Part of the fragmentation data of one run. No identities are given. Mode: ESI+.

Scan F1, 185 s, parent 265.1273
98.9743	37
121.0910	37
123.0801	40
124.0148	45
127.0487	37
134.0952	36
153.0905	39
163.0030	45
167.1050	34
171.1123	37
173.0556	39
183.1366	36
191.1048	37
207.1002	57
207.1382	51
208.1057	39
218.0623	37
230.1509	36
235.0917	42
249.1137	87
249.1467	100
263.1286	78

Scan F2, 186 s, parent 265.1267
97.1022	27
99.0831	25
112.9930	30
117.0677	24
137.0932	25
147.0445	25
155.1066	28
167.1114	33
173.1144	38
188.0824	26
191.0975	24
196.0365	25
207.1380	46
209.1155	100
214.0791	29
215.0693	26
218.1005	24
225.0463	61
229.1414	96
249.1482	45
251.0957	25
263.1237	39

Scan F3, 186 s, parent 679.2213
105.0703	4
141.0673	4
163.0741	6
257.1554	5
307.0902	5
335.1793	6
337.1023	67
338.1047	20
339.1736	7
343.1505	7
365.1343	100
366.1385	34
367.1444	4
367.2156	5
368.1421	8
407.1300	4
432.1584	6
484.3454	4
546.1581	4
617.9376	4
653.2002	5
673.1107	5

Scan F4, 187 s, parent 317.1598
105.0317	41
106.0362	12
107.0480	26
108.0502	7
123.0778	6
125.0909	6
149.0581	100
150.0601	20
157.0502	7
161.0929	6
177.0893	51
178.0908	6
209.1567	9
211.0702	6
219.0970	7
220.1043	11
225.1355	7
252.1363	7
281.1324	7
281.1747	7
306.1014	7
306.1571	8

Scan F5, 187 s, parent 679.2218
129.0712	5
129.0961	5
149.0619	7
151.0370	9
164.0726	5
178.9984	5
225.1236	6
237.1127	5
252.1331	6
299.1856	5
337.1015	84
338.1016	17
343.1136	7
365.1347	100
365.2050	8
366.1382	42
367.1418	8
367.2515	6
381.1966	7
457.2060	6
527.5893	5
528.5167	6

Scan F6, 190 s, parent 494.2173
107.0480	61
108.0516	8
127.0374	4
133.0625	40
134.0671	8
149.0582	24
150.0629	8
165.0882	22
177.0897	17
181.0485	10
191.1048	15
265.0751	6
279.1359	9
283.1448	5
284.1518	5
288.1493	4
295.1321	5
297.1468	100
298.1500	20
315.1568	99
316.1606	15
317.1558	5

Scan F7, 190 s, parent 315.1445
105.0318	13
105.0677	11
106.0339	8
107.0474	100
108.0516	11
115.0529	6
118.0428	4
118.0744	3
121.0637	6
131.0493	3
133.0630	53
134.0688	10
149.0579	58
150.0623	13
177.0908	25
191.1030	8
192.1063	5
263.1628	3
277.1152	5
295.1303	8
297.1472	8
313.1562	4

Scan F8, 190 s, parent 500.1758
93.0316	23
111.0403	23
140.0419	26
150.0612	22
180.0769	23
181.0502	36
191.1100	23
217.0477	25
221.0878	23
238.1732	23
326.0232	24
337.0998	100
361.0862	23
367.8803	26
369.1475	26
405.1586	24
406.1717	26
407.1459	26
416.1532	27
429.1423	24
452.8970	23
496.6784	25

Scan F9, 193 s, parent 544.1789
125.0584	14
149.0567	7
153.0530	11
154.0581	6
155.0672	4
170.0581	4
171.0636	4
181.0478	100
182.0493	12
185.0791	31
199.0593	12
207.1003	3
225.1094	6
233.0755	11
283.0832	5
325.0868	10
337.1027	54
337.2016	5
338.1037	4
343.1011	36
344.1022	7
527.1682	3

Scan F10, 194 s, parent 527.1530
105.0321	8
110.0358	9
124.0879	6
125.0572	11
149.0602	11
153.0541	21
155.0674	8
161.0569	7
181.0478	100
182.0488	24
185.0802	33
198.0626	6
199.0556	10
207.0958	8
211.0927	13
212.1010	8
233.0740	11
325.0901	20
343.1022	37
344.1026	8
365.1321	6
378.4147	6

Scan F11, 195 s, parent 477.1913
151.0364	10
167.0682	7
178.9980	8
194.0733	10
199.0730	9
211.0721	16
219.0779	8
223.0712	12
235.0738	10
237.0880	14
246.1020	9
251.1074	11
263.1259	9
265.1347	8
267.1552	18
279.1364	69
280.1394	18
297.1463	100
298.1489	22
326.1003	12
331.1189	10
469.7206	7

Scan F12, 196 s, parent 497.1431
110.0340	5
125.0598	13
127.0397	4
141.0507	5
151.0374	100
152.0402	13
153.0523	13
154.0593	11
169.0469	16
170.0528	4
185.0784	39
186.0838	7
211.0584	4
253.0685	7
275.0858	8
295.0790	19
296.0823	5
297.1450	10
298.1505	8
313.0889	35
314.0943	6
337.1015	5

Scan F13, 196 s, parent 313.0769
105.0314	29
115.0735	5
116.0567	5
127.0755	5
128.9651	5
139.0508	6
149.0570	100
149.0959	8
150.0596	8
151.0365	11
169.0495	10
177.0895	13
177.1303	5
195.0828	6
198.0681	5
221.0997	5
223.0823	6
231.1714	6
237.1495	5
279.1339	11
295.0760	17
311.1817	9

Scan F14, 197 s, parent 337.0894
98.9743	35
106.0344	37
136.0825	34
137.0932	37
139.0415	43
147.1216	40
175.0699	32
185.1276	35
189.1227	43
197.1348	37
222.0735	38
257.0693	35
261.1465	32
263.1422	37
264.0622	43
269.1849	32
275.1279	40
277.1366	34
292.2033	35
297.0971	32
299.1454	62
335.1773	100

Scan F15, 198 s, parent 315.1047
105.0321	43
106.0368	12
109.1005	9
132.0518	5
143.1054	8
149.0580	100
150.0581	6
153.0694	5
158.1172	8
161.0973	6
173.1156	10
177.0881	51
178.0930	11
186.1082	7
190.1001	5
223.1265	5
225.1095	7
237.0987	6
255.1413	5
279.1530	8
299.0777	5
313.1633	14

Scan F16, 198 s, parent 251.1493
97.0004	70
111.0802	70
119.0812	64
123.0118	76
127.1137	85
143.9438	67
159.1150	76
165.0912	64
165.1213	64
189.1200	67
189.1638	73
203.0716	67
209.0648	70
215.1015	67
222.1357	67
223.0972	76
231.1051	70
232.1036	76
236.1648	70
244.1257	76
249.1055	73
249.1410	100

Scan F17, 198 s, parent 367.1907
163.0361	2
185.1114	2
189.0927	4
195.0977	8
199.0684	2
199.1301	2
205.0198	2
205.0910	2
209.0907	2
233.0951	3
251.1224	10
265.0906	3
285.2746	2
291.1559	3
293.1342	4
309.1724	2
325.1902	2
331.1011	2
349.1726	3
365.1350	100
365.1957	5
365.2402	2

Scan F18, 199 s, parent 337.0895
95.0832	25
105.0316	22
135.0755	24
137.0956	23
151.1080	24
173.9563	21
195.0468	41
207.1003	21
220.0457	23
247.0919	26
258.0936	21
261.0405	28
273.0412	23
277.0969	28
279.1094	22
282.1869	26
290.0933	22
299.0468	23
314.0486	22
317.2204	25
319.1532	25
335.1780	100

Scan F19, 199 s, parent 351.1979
105.0663	51
127.1474	51
133.0589	49
141.0839	54
151.0942	100
157.0030	61
157.1001	59
185.1114	93
187.1131	61
194.0873	59
208.1030	51
242.1355	51
268.0640	61
277.1003	66
282.0801	51
282.1836	54
333.2079	83
340.1154	54
340.2071	54
349.0798	59
349.1598	54
349.2041	66

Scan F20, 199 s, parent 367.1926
105.0328	3
129.9968	2
139.1049	2
153.0965	2
169.1287	2
181.0842	2
185.1196	2
195.0902	2
206.0688	2
208.1030	2
243.0965	5
244.1071	2
251.1213	11
252.1284	2
265.1377	3
279.1028	3
309.1646	2
310.1639	2
320.0560	2
345.2236	2
365.1347	100
365.1899	9

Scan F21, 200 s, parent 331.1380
105.0319	26
125.0933	8
149.0578	100
150.0610	24
150.0840	5
151.0754	15
161.0586	6
163.0760	8
165.0908	7
177.0859	6
184.0877	5
189.0921	12
195.0763	9
231.1384	6
253.1182	9
255.0974	14
281.1183	12
282.1180	7
285.1093	7
287.1250	14
288.1293	7
313.1420	7

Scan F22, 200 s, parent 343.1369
105.0325	55
106.0360	10
107.0811	4
136.9606	4
155.1012	10
163.0740	100
164.0769	13
175.1515	4
187.0632	4
190.0727	5
193.1191	4
198.0823	5
202.0717	4
203.1425	4
223.1295	6
254.0215	4
280.1068	5
303.0899	4
309.1039	4
311.1254	5
341.1872	4
341.2142	4

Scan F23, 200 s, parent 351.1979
93.0700	47
105.0316	45
111.0467	36
127.0375	42
143.0364	49
149.0912	36
151.1055	42
161.1100	38
179.1072	36
186.1218	40
191.1432	47
195.1190	44
204.0786	42
235.0983	75
243.0645	51
249.0867	42
266.0367	40
293.1234	42
301.1133	42
332.0605	40
334.2123	38
349.1977	100

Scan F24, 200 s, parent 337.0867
105.0439	19
122.1028	17
134.0975	17
147.0686	16
147.1193	20
166.1274	16
182.0513	20
185.1331	17
190.0754	17
197.0092	20
201.0425	22
220.2109	20
226.1481	17
237.1558	17
239.0886	20
267.1599	16
275.0455	16
281.1526	16
291.1712	16
297.1692	20
300.0516	16
335.1802	100

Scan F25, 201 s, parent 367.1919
110.0683	2
150.9834	2
196.0914	2
209.0965	2
251.1256	3
251.1903	3
287.1582	2
291.1531	3
305.0972	2
307.1565	2
309.1646	3
310.0939	2
348.1703	2
349.1541	2
365.1348	100
365.1895	9

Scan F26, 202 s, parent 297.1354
103.0510	12
105.0307	20
121.0986	13
131.0486	13
161.0948	13
167.1385	13
177.0903	27
199.0736	22
204.0729	10
211.0733	63
212.0772	18
225.0899	27
226.0921	13
237.0904	21
241.0825	19
253.1153	15
257.2439	41
258.2548	12
265.1369	12
275.2640	12
279.1367	100
280.1384	15

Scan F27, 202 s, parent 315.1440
105.0317	18
107.0490	5
115.0520	6
131.0486	7
141.0690	6
147.0774	4
149.0571	56
155.0800	4
171.0792	4
177.0890	26
178.0972	4
199.0706	6
211.0747	28
212.0781	8
225.0885	17
237.0892	15
238.0931	5
242.0900	4
279.1368	100
280.1400	24
281.1473	6
297.1494	13

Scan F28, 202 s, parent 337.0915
91.0556	23
99.0455	22
105.0327	18
110.0328	18
111.0829	27
150.0564	19
151.9743	20
174.1136	18
179.0992	18
181.0473	54
186.0702	24
199.1694	22
207.0795	20
218.0712	25
238.1365	23
254.1007	20
285.1839	23
291.0999	18
305.0624	25
317.1814	20
335.1215	23
335.1832	100

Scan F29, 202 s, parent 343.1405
105.0325	27
106.0343	5
115.0565	3
116.0632	4
127.0801	3
127.9872	3
136.0755	3
141.0154	3
161.0993	6
163.0739	100
164.0779	18
169.1183	3
175.0620	3
196.1367	3
211.1344	3
223.1295	3
229.1056	3
247.1075	3
281.1692	3
327.0728	3
333.6564	3
341.2630	3

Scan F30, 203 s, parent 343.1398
105.0320	66
106.0373	9
123.0844	5
127.0733	5
130.0806	5
141.0271	4
155.1004	5
159.0497	5
163.0747	100
164.0777	23
185.0815	4
211.1273	8
214.1285	4
219.1381	4
273.1846	6
275.2001	6
275.2069	9
284.0835	4
299.1257	5
309.2225	5
327.0866	6
328.0752	5

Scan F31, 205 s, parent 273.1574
99.0435	17
101.0602	72
103.0765	16
111.0420	88
112.0481	17
117.0676	15
119.0854	16
129.0535	68
130.0534	15
136.9674	17
138.0959	19
149.0566	52
151.0712	19
155.1015	17
169.0898	15
183.0976	42
188.0087	29
201.1085	100
228.0624	17
233.0797	16
257.2525	17
265.0904	17

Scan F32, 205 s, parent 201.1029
101.0583	52
102.0637	8
105.0030	3
109.1003	6
111.0420	99
112.0529	8
129.0528	100
130.0567	10
131.0597	3
137.0952	11
138.0422	4
139.0789	4
147.0627	5
149.0643	3
155.1069	14
156.1073	5
165.0898	12
170.0632	4
175.0733	3
183.1007	11
184.1037	3
194.9967	3

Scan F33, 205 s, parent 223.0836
93.0182	88
107.0460	77
107.0851	85
109.0652	77
120.9936	88
134.0399	85
138.0445	92
141.0271	100
141.9583	100
142.0465	81
151.0736	77
161.0972	77
169.1337	96
176.0787	88
177.0509	85
185.1031	77
187.1075	85
201.0649	100
201.0987	96
202.1065	96
221.0255	81
221.1115	92

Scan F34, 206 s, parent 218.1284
101.0585	10
105.0348	8
109.1025	4
111.0426	19
129.0529	33
137.0908	5
153.0890	4
161.0619	4
165.0910	4
167.0125	5
173.0788	9
183.0994	10
193.0443	5
199.1047	4
201.1106	100
201.1796	4
202.0782	5
202.1134	30
203.1144	7
209.0663	6
215.0255	4
218.1321	4

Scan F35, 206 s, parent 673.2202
105.0318	9
124.0580	5
137.0580	5
139.0860	9
140.0478	7
151.0382	23
153.0514	8
163.0718	7
181.0487	100
182.0517	16
198.0849	5
199.0576	18
313.0907	14
314.0948	10
315.1140	11
325.0926	6
331.1510	12
343.0988	28
343.1491	11
344.1046	7
421.1652	8
655.8856	5

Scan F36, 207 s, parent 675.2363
125.0578	6
127.0353	6
137.0568	9
149.0602	7
151.0367	100
152.0408	10
163.0741	13
169.0471	16
181.0479	20
199.0600	6
203.1027	7
295.0779	10
296.0836	7
313.0889	64
314.0933	23
327.1589	18
337.1003	16
343.1033	6
343.1496	8
345.1621	8
363.1700	6
365.1329	30

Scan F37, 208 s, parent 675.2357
105.0322	7
133.0670	6
137.0576	6
151.0370	100
163.0739	29
169.0481	12
170.0500	6
179.1019	9
281.1643	6
313.0895	77
314.0898	9
315.1032	5
323.1223	6
327.1559	19
336.1876	5
337.1020	45
338.1119	6
343.1506	12
365.1336	53
365.1922	5
366.1341	9
671.3535	7

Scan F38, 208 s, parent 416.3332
107.0853	71
111.0832	74
142.1415	66
145.0959	60
159.1176	63
163.0819	69
167.0691	60
172.1022	60
177.1225	60
185.1385	69
186.9854	74
220.0783	63
223.0910	100
244.0938	74
263.1156	74
265.1037	97
356.0420	71
371.1407	71
377.2634	66
398.9760	69
401.2198	66
414.7678	69

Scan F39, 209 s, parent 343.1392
101.0201	7
105.0320	85
106.0378	12
163.0738	100
164.0763	19
173.0425	6
181.0466	11
182.0542	6
183.1338	7
203.1001	5
223.1324	6
225.1478	10
242.0893	7
254.0661	6
266.0758	6
269.1101	5
272.1715	6
287.1719	11
291.1908	12
299.0812	6
305.2086	6
323.0796	6

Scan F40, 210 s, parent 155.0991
91.0552	15
93.0740	18
94.0720	9
95.0492	19
95.0843	85
99.0434	9
99.0803	24
107.0837	24
108.0895	12
109.0668	17
109.0994	100
110.0663	15
113.0592	31
113.9355	10
113.9659	11
119.0846	44
124.0482	10
127.1092	33
133.0524	10
137.0952	69
138.0967	16
142.0633	9

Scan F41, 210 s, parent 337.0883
105.0296	62
133.1071	62
137.0258	65
145.0863	74
153.0941	65
171.0995	65
184.1660	59
189.0791	76
194.0790	65
213.1930	91
215.1045	65
219.0589	88
226.1212	76
234.1557	68
239.0548	71
241.1157	82
254.1705	76
266.1665	74
283.1062	65
299.1948	65
335.1844	100
335.2964	65

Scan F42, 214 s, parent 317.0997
105.0331	24
106.0364	5
149.0586	100
149.1299	5
150.0607	12
151.0688	5
177.0901	42
195.0384	5
199.1104	6
205.1193	6
246.0553	6
270.0793	6
271.0472	6
278.0639	6
278.9698	5
281.1757	8
283.2297	5
286.0575	7
297.1484	5
299.1215	8
303.1762	6
315.1733	8

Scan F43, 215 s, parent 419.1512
115.0521	11
145.0626	28
146.0652	9
156.0554	13
159.0784	9
167.0677	25
173.0576	18
190.0615	24
205.0838	100
206.0876	11
217.0843	43
218.0877	9
223.0953	14
235.0945	30
247.0931	16
265.1046	24
269.0796	9
330.1089	21
331.1122	14
351.1211	17
383.1449	16
401.1579	17

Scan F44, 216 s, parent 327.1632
93.0719	22
105.0336	22
109.0631	39
110.0912	22
113.0585	24
128.0794	28
137.0210	24
157.0178	22
165.1294	23
176.0709	31
205.0852	30
223.1086	26
225.1049	23
241.0847	24
264.1978	26
277.1465	24
281.1191	26
285.2735	100
289.0918	26
295.1436	24
308.1887	23
325.1926	40

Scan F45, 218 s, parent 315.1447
105.0309	25
105.0703	6
107.0523	5
107.0688	6
133.0589	6
149.0580	100
150.0630	19
177.0905	44
178.0955	14
188.1670	5
189.1091	6
200.1555	6
202.0699	5
223.0760	6
226.1749	6
243.1017	6
261.1593	6
275.1510	8
279.1891	7
298.0472	6
298.1124	6
313.1609	15

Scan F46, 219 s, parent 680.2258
131.0811	5
151.0566	4
159.1092	4
205.1080	4
220.1017	4
262.1562	4
323.1364	4
329.2008	5
337.1027	47
338.1077	18
365.0109	4
365.1332	100
365.1906	6
366.1347	24
367.1423	7
367.2019	6
368.1909	7
452.1148	5
489.2783	4
528.3250	4
532.3174	4
645.3250	4

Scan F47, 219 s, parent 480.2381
107.0479	25
108.0505	8
121.0854	6
175.1092	5
189.1256	9
190.1322	7
195.1522	5
197.0147	5
225.1325	6
243.1170	6
275.1476	6
283.1669	100
284.1694	28
296.0424	6
307.1689	7
309.1509	6
317.0609	6
337.1261	6
355.1081	5
379.6920	5
410.4825	5
420.6755	6

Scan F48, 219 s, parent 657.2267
107.0468	11
140.0470	6
144.1107	5
149.0573	7
153.0527	6
171.0603	7
178.0735	6
181.0481	100
182.0513	13
199.0621	14
235.0264	5
297.1531	7
315.1792	5
322.1218	6
339.1601	7
343.0995	46
344.1037	8
388.2274	5
434.4552	6
520.9749	5
579.8363	5
609.3238	7

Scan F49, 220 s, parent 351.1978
105.0703	19
121.0942	20
122.9852	20
135.0454	23
137.0815	24
154.0129	20
165.0895	22
168.1011	18
209.0762	18
211.1194	23
214.0791	18
217.1071	23
224.0557	19
231.1503	18
249.1399	18
255.1285	19
291.1066	21
298.2015	21
333.2038	20
334.2037	19
349.1589	58
349.1936	100

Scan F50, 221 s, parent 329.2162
105.0320	39
132.0540	7
137.0280	8
141.0862	7
143.0982	7
149.0590	100
153.0891	11
181.0601	8
188.1124	7
210.0951	8
215.0984	7
216.0910	7
224.1432	9
228.0475	7
229.0724	7
233.1041	7
237.0454	8
290.0398	7
295.1469	8
295.1873	12
295.6834	7
304.0284	7

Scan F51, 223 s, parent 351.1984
109.1025	23
123.0756	19
135.0430	23
159.1024	21
163.0715	22
183.1069	19
186.9362	23
215.1100	22
221.0967	25
233.0949	19
272.0432	20
281.1857	21
295.0717	19
303.0550	25
314.2245	19
322.0792	19
331.1551	19
331.1921	21
333.2097	26
335.2305	23
349.1579	27
349.1978	100

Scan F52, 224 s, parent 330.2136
99.0415	5
105.0333	12
105.0723	6
109.0631	5
132.0928	5
135.0829	6
149.0593	100
149.0984	6
150.0632	16
153.0595	5
181.0172	6
185.0275	5
200.0457	5
210.1567	5
221.0424	5
267.0720	6
277.2159	5
279.0794	5
279.1923	6
293.2098	6
295.2000	8
312.2158	13

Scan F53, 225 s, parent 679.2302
91.0518	6
129.0984	5
143.0744	5
160.0920	5
163.0716	6
291.1201	5
298.1672	6
335.1828	11
337.1033	55
338.1060	20
339.1093	5
353.6897	6
365.1353	100
366.1360	41
367.1360	5
367.2099	6
387.2332	6
441.7585	6
451.1303	5
453.3119	7
469.9449	5
566.3104	6

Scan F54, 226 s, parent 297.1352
99.0793	13
153.0700	11
177.0863	28
181.0586	11
197.0521	11
199.0752	13
209.1141	25
211.0730	27
213.0885	11
218.0682	11
223.0743	26
225.0887	15
237.0893	59
237.1281	11
238.0900	17
251.1035	21
257.2443	24
261.1284	18
262.1267	13
279.1363	100
295.1721	12
295.1970	12

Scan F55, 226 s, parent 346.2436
105.0332	16
119.0855	21
127.1105	13
128.0636	10
131.0840	11
133.1024	14
140.0749	10
149.0940	10
163.0724	40
164.0799	21
183.1077	12
183.1393	16
193.1583	14
194.1576	10
209.1481	10
211.1691	52
275.1952	30
291.1991	13
293.2087	69
294.2133	13
311.2208	100
312.2187	28

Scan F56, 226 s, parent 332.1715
78.0366	5
105.0326	23
135.0639	5
145.0981	4
149.0581	100
149.0984	4
150.0597	13
152.0625	5
153.0669	5
154.0771	4
189.1582	4
199.1469	4
200.1048	5
209.1156	7
259.1294	4
279.1307	8
295.1908	7
296.1852	6
297.1557	4
299.0892	5
313.1224	5
330.1140	5

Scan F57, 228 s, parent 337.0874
113.0544	5
124.0791	6
124.1212	5
125.0577	6
127.0783	5
143.1073	8
151.1105	6
163.0768	8
177.1013	6
183.0372	7
214.1084	5
223.0862	6
244.0543	5
261.1466	6
285.1897	5
291.0966	5
295.0754	6
308.0388	8
311.8891	5
314.6866	6
335.1793	100
335.2169	10

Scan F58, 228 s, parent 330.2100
105.0313	42
106.0365	6
149.0582	100
150.0602	15
150.0833	7
151.0933	8
152.0627	7
183.1367	6
209.1160	30
210.1193	10
231.1274	7
243.1451	6
261.0984	7
267.0527	7
267.2086	7
278.1802	9
286.0643	6
290.1408	6
295.1919	12
296.1952	11
308.9122	6
317.2063	6

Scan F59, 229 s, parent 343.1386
91.0537	3
95.0483	3
105.0324	33
106.0340	3
117.0699	4
129.0488	4
155.1094	4
163.0734	100
164.0762	14
164.0990	3
165.0784	3
183.0641	4
227.1328	3
228.0896	4
228.1677	4
289.1809	3
290.1780	4
292.1967	4
293.2051	9
307.2332	4
311.2238	12
341.1024	3

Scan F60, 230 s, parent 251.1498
105.0312	71
121.0680	42
180.8649	35
192.1450	36
215.1277	44
223.0748	47
233.1515	31
235.1240	35
235.1515	35
249.1149	40
249.1388	100

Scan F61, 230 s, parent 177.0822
91.0518	3
105.0323	100
106.0353	7
106.9926	3
115.0011	3
119.0863	4
120.0573	4
123.0421	9
124.0481	4
129.0226	4
133.0160	3
147.0263	3
153.9340	4
160.9863	4
170.0478	3
175.1455	8

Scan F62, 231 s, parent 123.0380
105.0326	100
106.0348	18
107.0379	7

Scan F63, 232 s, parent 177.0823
103.0746	6
105.0325	100
106.0374	14
115.0530	6
116.0632	5
118.0788	7
123.0448	12
125.0510	6
129.0178	8
133.0969	6
141.0697	5
147.0327	7
147.1144	7
158.0023	7
160.9850	5
165.0409	10
175.1470	7

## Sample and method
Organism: Homo sapiens
MS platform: maXis
Material: skin swab
Study: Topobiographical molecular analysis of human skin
